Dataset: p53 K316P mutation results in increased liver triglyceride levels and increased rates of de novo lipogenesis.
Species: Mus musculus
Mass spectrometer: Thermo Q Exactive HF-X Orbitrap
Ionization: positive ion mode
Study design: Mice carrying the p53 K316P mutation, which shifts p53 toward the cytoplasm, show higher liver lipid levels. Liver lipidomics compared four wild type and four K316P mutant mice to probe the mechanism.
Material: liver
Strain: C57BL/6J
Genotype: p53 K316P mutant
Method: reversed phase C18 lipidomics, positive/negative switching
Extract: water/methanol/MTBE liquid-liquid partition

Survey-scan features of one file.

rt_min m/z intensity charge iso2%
9.61 1538.1186 9.0e6 1 -
9.61 385.2732 5.3e6 - -
9.63 1489.1059 2.4e7 - -
9.63 1488.1009 1.6e7 - -
9.63 282.2791 5.9e6 - -
9.69 1580.0716 1.9e7 1 45
9.69 1496.0715 1.0e7 1 39
9.72 1598.1148 2.6e7 1 -
9.74 804.5528 2.6e7 1 -
9.76 1643.1845 1.6e7 - -
9.80 1723.0980 9.6e6 1 -
9.80 1651.0793 9.0e6 - -
9.80 909.5452 6.5e6 - -
9.80 1539.1218 4.8e6 - -
9.82 1578.1465 2.4e7 1 -
9.82 341.3048 1.5e7 - -
9.82 226.1201 4.5e6 - -
9.84 218.6790 1.3e7 - -
9.84 1671.1375 1.2e7 1 -
9.86 496.3397 7.8e6 - -
9.89 218.6813 1.3e7 - -
9.91 1504.0395 8.3e6 1 -
9.93 330.2792 1.5e7 - -
9.93 313.2738 1.0e7 - -
9.93 1489.0518 9.5e6 - -
9.93 549.4883 6.3e6 - -
9.95 1554.1549 2.7e7 1 -
9.95 1549.1070 2.1e7 - -
9.95 682.5618 2.0e7 - -
9.95 1603.0777 1.6e7 1 -
9.95 788.5207 1.5e7 1 -
9.95 860.6166 1.3e7 - -
9.95 1531.0606 1.2e7 - -
9.95 1602.0728 7.6e6 - -
9.95 1562.1129 6.0e6 1 -
9.95 308.2949 3.7e6 - -
9.97 1574.1159 2.7e7 1 -
9.97 1552.0533 2.1e7 1 -
9.97 1630.0925 1.3e7 - -
9.97 615.4991 1.3e7 1 -
9.97 1558.0809 1.3e7 - -
9.97 632.5249 9.6e6 - -
9.97 863.5639 9.1e6 - -
9.97 597.4879 5.0e6 - -
9.97 520.5095 4.9e6 - -
9.99 1616.1653 3.0e7 1 -
9.99 1590.1506 1.8e7 1 -
9.99 838.5576 1.4e7 - -
9.99 1642.1779 6.3e6 - -
9.99 846.6014 3.3e6 - -
10.01 1624.0808 1.9e7 1 55
10.01 1561.0727 6.8e6 - -
10.01 757.5584 3.8e6 - -
10.01 374.2692 3.8e6 - -
10.01 804.5526 3.6e6 - -
10.03 1456.0393 1.9e7 1 -
10.03 607.5091 7.0e6 - -
10.03 385.2738 5.4e6 - -
10.03 1478.1140 2.5e6 - -
10.05 813.6103 2.9e7 - -
10.05 1537.1948 2.7e7 1 55
10.05 774.5442 2.3e7 1 -
10.05 637.5194 1.9e7 1 -
10.05 1474.0854 1.5e7 1 55
10.05 1464.0439 1.3e7 1 35
10.05 1494.0554 8.5e6 - -
10.05 1511.1791 5.5e6 - -
10.05 822.5400 4.6e6 - -
10.05 1563.2169 4.2e6 - -
10.05 1496.0626 4.0e6 1 -
10.07 271.3128 1.6e7 - -
10.07 738.5047 1.6e7 1 -
10.07 306.2791 1.4e7 - -
10.07 752.6073 1.1e7 - -
10.07 1490.0550 1.0e7 1 68
10.07 1520.0714 6.2e6 - -
10.10 682.5400 2.1e7 1 -
10.10 1512.0961 1.9e7 1 -
10.10 665.5143 1.8e7 1 -
10.10 337.2738 1.5e7 1 -
10.10 1538.1084 1.4e7 1 -
10.10 886.6323 1.3e7 1 -
10.10 495.5274 6.2e6 - -
10.10 282.2793 5.1e6 - -
10.10 531.5481 3.8e6 - -
10.12 818.5681 8.4e6 1 -
10.12 1090.7608 5.6e6 - -
10.14 653.5499 2.4e7 1 -
10.14 1605.0927 1.4e7 1 -
10.16 1553.1683 3.0e7 - -
10.16 1578.1811 2.6e7 1 -
10.16 1532.0637 1.9e7 1 62
10.16 1655.1119 1.9e7 1 -
10.16 911.5610 1.6e7 1 31
10.16 1701.1166 1.3e7 1 -
10.16 613.5189 1.1e7 - -
10.16 1580.0809 7.5e6 - -
10.16 1658.1253 4.3e6 - -
10.16 719.5785 3.9e6 - -
10.18 1642.1798 2.1e7 1 -
10.18 1605.1953 1.6e7 - -
10.18 788.5452 1.0e7 - -
10.18 1655.2213 7.3e6 - -
10.18 807.6389 5.2e6 - -
10.20 1724.1810 1.0e7 - -
10.20 1667.1818 3.4e6 - -
10.22 641.5498 1.6e7 1 23
10.22 1626.1525 1.4e7 - -
10.22 1690.1802 1.1e7 1 68
10.22 742.5730 7.5e6 1 -
10.22 208.7748 7.0e6 - -
10.24 1616.1649 2.3e7 1 -
10.24 835.0355 1.0e7 - -
10.24 1640.1617 9.2e6 1 -
10.24 1511.1012 4.7e6 - -
10.24 1598.1165 4.1e6 1 -
10.24 1091.7634 4.0e6 - -
10.26 789.5478 3.8e6 - -
10.26 1498.0842 2.9e6 - -
10.28 711.5662 2.9e7 1 -
10.28 1448.0496 2.7e7 1 -
10.28 570.5473 2.6e7 1 -
10.28 1478.0596 2.2e7 - -
10.28 1492.0722 2.0e7 1 -
10.28 364.2612 1.9e7 - -
10.28 1588.1340 1.9e7 1 52
10.28 1584.1338 1.7e7 1 62
10.28 872.5585 1.5e7 1 25
10.28 1466.0561 1.3e7 1 54
10.28 1504.0733 1.1e7 1 -
10.28 1509.0993 9.2e6 - -
10.28 1522.0879 7.0e6 1 -
10.28 1581.0972 6.8e6 - -
10.28 639.5345 6.5e6 1 -
10.28 266.2844 6.1e6 - -
10.28 1501.0858 5.7e6 - -
10.28 886.6323 5.1e6 - -
10.28 1518.0756 5.0e6 - -
10.28 797.5093 4.9e6 - -
10.31 361.2738 2.2e7 1 -
10.31 1474.0665 2.2e7 1 48
10.31 776.5594 2.0e7 1 -
10.31 746.5113 2.0e7 - -
10.31 780.5540 1.9e7 - -
10.31 609.5246 1.8e7 1 -
10.31 752.5523 1.8e7 - -
10.31 863.6332 1.7e7 1 -
10.31 1535.1224 1.1e7 - -
10.31 776.5209 9.0e6 - -
10.31 1564.1361 6.9e6 1 -
10.31 1538.0846 6.6e6 - -
10.31 1490.0602 6.3e6 - -
10.31 780.6323 5.7e6 - -
10.31 390.2769 4.9e6 - -
10.31 1562.0888 4.7e6 1 -
10.31 387.2896 4.6e6 - -
10.31 1656.1936 4.1e6 - -
10.31 240.2321 3.8e6 - -
10.31 1455.8786 2.8e6 - -
10.31 635.5393 2.4e6 - -
10.33 623.5043 1.1e7 - -
10.33 804.5515 5.6e6 - -
10.33 1654.1808 4.4e6 - -
10.33 589.5191 3.9e6 - -
10.33 826.5591 3.0e6 - -
10.35 242.2843 2.7e7 1 -
10.35 337.2737 2.6e7 1 -
10.35 680.4796 1.7e7 1 -
10.35 723.5108 1.5e7 - -
10.35 838.5593 1.5e7 1 26
10.35 547.4719 1.1e7 1 -
10.35 684.5557 9.8e6 - -
10.35 368.4253 8.4e6 - -
10.35 848.5581 6.1e6 - -
10.35 859.5964 5.2e6 - -
10.35 440.2067 3.6e6 - -
10.35 776.5967 3.6e6 - -
10.35 339.2896 2.8e6 - -
10.35 733.5550 2.7e6 - -
10.37 677.5504 2.8e7 1 -
10.37 1518.1575 1.8e7 1 -
10.37 824.6149 1.7e7 1 -
10.37 815.5361 1.4e7 - -
10.37 1626.1501 1.4e7 1 -
10.37 608.5255 1.1e7 - -
10.37 311.2581 9.6e6 - -
10.37 757.5538 8.1e6 - -
10.37 1532.1658 7.6e6 - -
10.37 1517.0747 7.5e6 - -
10.37 582.5095 7.1e6 - -
10.37 753.5635 6.7e6 - -
10.37 798.5392 4.1e6 - -
10.39 1569.1727 2.8e7 - -
10.39 573.4881 2.2e7 1 -
10.39 1610.1120 1.7e7 - -
10.39 1625.1289 4.8e6 - -
10.41 218.6823 8.8e6 - -
10.44 202.7746 4.1e6 - -
10.44 226.1201 3.4e6 - -
10.46 730.5401 6.8e6 - -
10.52 783.6379 1.8e7 1 -
10.54 1578.1444 2.5e7 - -
10.54 655.5666 2.4e7 1 -
10.54 818.6078 1.9e7 - -
10.54 750.5452 1.4e7 - -
10.54 550.6292 1.3e7 1 -
10.54 797.5893 9.6e6 - -
10.57 1517.2049 2.6e7 1 -
10.57 757.6234 1.4e7 - -
10.57 824.5561 8.2e6 - -
10.59 218.6763 8.9e6 - -
10.59 524.3713 8.3e6 - -
10.61 780.9230 5.5e6 - -
10.63 218.6796 1.1e7 - -
10.67 1579.1518 2.4e7 - -
10.67 330.2791 2.4e7 1 -
10.67 863.6365 2.1e7 - -
10.67 1528.1330 1.7e7 1 -
10.67 310.3106 1.4e7 1 -
10.67 482.3249 7.9e6 - -
10.67 361.2736 5.3e6 - -
10.67 269.2263 3.6e6 - -
10.69 822.6368 2.9e7 1 -
10.69 1558.0716 1.8e7 1 -
10.69 806.5118 7.5e6 - -
10.71 684.5563 2.2e7 1 -
10.71 667.5299 1.7e7 - -
10.71 282.2792 1.6e7 - -
10.71 385.2738 1.5e7 - -
10.71 791.6152 1.5e7 - -
10.71 339.2895 1.4e7 - -
10.71 623.5037 1.2e7 - -
10.71 311.2368 1.0e7 - -
10.71 1674.2431 7.2e6 - -
10.71 773.5872 5.7e6 - -
10.71 649.5179 4.9e6 - -
10.71 1509.0744 2.9e6 - -
10.74 1646.2112 9.7e6 1 -
10.74 1603.1380 6.0e6 - -
10.74 281.2949 5.5e6 - -
10.76 850.5725 9.6e6 1 -
10.76 1590.1772 7.7e6 - -
10.76 1619.1836 4.9e6 - -
10.76 1609.2244 3.9e6 - -
10.76 522.5980 3.4e6 - -
10.78 806.5693 2.9e7 1 -
10.78 1564.1668 1.1e7 - -
10.78 665.5508 8.7e6 1 -
10.78 1462.0833 5.3e6 1 -
10.78 798.5433 2.2e6 - -
10.80 1612.2260 2.4e7 1 42
10.80 1568.1663 2.1e7 1 -
10.80 306.2790 1.5e7 - -
10.80 1610.2170 1.3e7 1 -
10.80 611.5406 1.2e7 1 -
10.80 851.6349 6.4e6 - -
10.80 266.2841 2.6e6 - -
10.82 1510.0832 2.1e7 1 -
10.82 1534.0833 1.2e7 1 -
10.82 1518.1521 1.1e7 1 -
10.82 1504.1272 8.6e6 1 -
10.82 1545.1762 7.7e6 - -
10.82 782.5114 7.1e6 - -
10.82 1635.2227 4.1e6 - -
10.82 723.4941 3.8e6 - -
10.84 1526.1189 1.6e7 1 -
10.84 846.5964 7.5e6 1 -
10.84 764.6159 7.0e6 - -
10.84 657.5816 5.2e6 - -
10.84 764.5223 4.4e6 - -
10.84 777.6481 3.4e6 - -
10.87 1533.2067 2.0e7 1 18
10.87 809.5881 1.8e7 - -
10.87 1559.2179 1.7e7 - -
10.87 1550.1175 1.1e7 1 -
10.87 840.5764 8.6e6 1 -
10.87 829.6787 4.9e6 - -
10.87 740.5231 2.7e6 - -
10.87 663.4950 2.3e6 - -
10.89 768.5882 2.0e7 1 -
10.89 780.5873 1.5e7 1 -
10.89 1507.1900 7.4e6 1 -
10.89 798.6595 7.1e6 - -
10.89 639.5693 6.1e6 - -
10.89 1576.1286 5.6e6 1 -
10.89 858.5976 2.5e6 - -
10.91 884.6148 2.6e7 1 -
10.91 742.5724 1.8e7 1 -
10.91 1562.1132 1.7e7 1 -
10.91 848.6542 1.6e7 1 -
10.91 1504.8892 1.6e7 1 39
10.91 816.5498 1.2e7 1 -
10.91 818.6042 7.6e6 1 -
10.91 1520.2043 7.2e6 1 39
10.91 1607.1890 6.9e6 - -
10.91 1674.2438 6.0e6 1 83
10.91 1588.1214 5.8e6 1 -
10.91 1464.8965 5.7e6 1 -
10.91 1561.1018 4.9e6 - -
10.91 1630.1796 3.9e6 1 -
10.91 1591.1611 3.8e6 - -
10.91 614.5598 3.7e6 - -
10.91 900.5878 3.7e6 - -
10.91 1202.8583 3.1e6 - -
10.91 1586.1159 2.8e6 1 -
10.91 1672.2254 2.0e6 - -
10.91 1644.1991 1.9e6 1 -
10.91 329.1675 1.4e6 - -
10.93 1564.1329 2.8e7 1 50
10.93 1639.2462 1.3e7 1 -
10.93 1632.1955 1.0e7 1 -
10.93 1662.2475 5.8e6 1 -
10.93 1701.2591 4.6e6 - -
10.93 1092.7667 1.9e6 - -
10.93 765.5258 1.7e6 - -
10.93 491.3732 1.5e6 - -
10.93 716.5241 1.5e6 - -
10.95 655.4702 2.7e7 1 14
10.95 287.2370 1.9e7 1 -
10.95 1438.8795 1.5e7 1 43
10.95 625.5197 1.4e7 1 -
10.95 669.5457 1.3e7 1 -
10.95 269.2264 1.1e7 1 -
10.95 691.5288 9.5e6 1 -
10.95 686.5726 9.2e6 1 -
10.95 1583.1971 9.1e6 - -
10.95 387.2896 8.2e6 - -
10.95 790.5623 6.2e6 1 -
10.95 1473.9145 5.8e6 1 -
10.95 696.6503 4.3e6 1 -
10.95 332.2948 3.9e6 - -
10.95 584.5609 3.8e6 - -
10.95 1263.8294 3.6e6 - -
10.95 749.5087 3.3e6 - -
10.95 1279.8248 3.2e6 1 -
10.95 695.5603 3.2e6 - -
10.95 808.5253 3.0e6 - -
10.95 793.6287 1.8e6 - -
10.95 742.5364 1.5e6 - -
10.97 1552.1315 2.5e7 1 -
10.97 681.4861 1.3e7 1 16
10.97 1548.1294 1.0e7 1 -
10.97 1546.1156 7.5e6 1 -
10.97 799.6369 6.3e6 - -
10.97 1590.1856 5.0e6 1 -
10.97 756.5510 3.9e6 1 -
10.97 1235.7995 3.2e6 1 -
10.97 523.4727 3.2e6 - -
10.97 1574.1114 2.9e6 - -
10.97 268.2637 2.4e6 - -
10.97 707.5024 2.1e6 - -
10.97 1261.8117 1.6e6 - -
11.00 1534.1222 2.5e7 1 59
11.00 392.2926 1.8e7 1 -
11.00 804.5525 1.4e7 1 -
11.00 584.5253 1.4e7 1 -
11.00 1520.1036 1.3e7 1 -
11.00 1530.1287 1.0e7 1 36
11.00 1496.1057 7.1e6 1 -
11.00 294.3157 6.9e6 - -
11.00 1253.8102 6.0e6 1 -
11.00 285.2215 5.3e6 - -
11.00 484.2825 4.7e6 - -
11.00 1511.1228 3.0e6 - -
11.00 696.5771 2.6e6 - -
11.00 830.5703 1.5e6 - -
11.02 732.5533 7.7e6 1 -
11.02 591.5349 5.2e6 - -
11.02 240.2323 4.0e6 - -
11.02 1237.8144 4.0e6 1 -
11.02 766.6557 3.8e6 1 -
11.02 604.6029 3.7e6 - -
11.02 796.5253 3.0e6 - -
11.02 874.7863 2.7e6 1 -
11.02 605.6059 2.5e6 - -
11.02 343.2959 1.4e6 - -
11.04 702.5437 2.9e7 1 13
11.04 850.6319 1.7e7 1 23
11.04 832.5843 1.4e7 1 -
11.04 716.5945 6.1e6 1 -
11.04 780.5504 5.5e6 1 -
11.04 795.6093 4.9e6 - -
11.04 846.5997 4.4e6 - -
11.04 561.5247 4.1e6 - -
11.04 724.5271 3.9e6 - -
11.04 717.5427 2.9e6 - -
11.04 1472.1063 1.9e6 - -
11.04 364.2613 1.5e6 - -
11.06 886.6308 8.8e6 1 -
11.06 812.5440 7.1e6 1 -
11.06 338.3418 2.4e6 - -
11.06 537.4884 2.1e6 - -
11.06 876.7986 1.4e6 - -
11.09 657.4854 2.1e7 1 -
11.09 1208.0044 7.4e6 1 31
11.09 1234.0185 6.9e6 1 -
11.09 1541.1693 4.8e6 1 -
11.09 664.4570 4.5e6 - -
11.09 781.5948 4.4e6 - -
11.11 593.5141 2.4e7 1 -
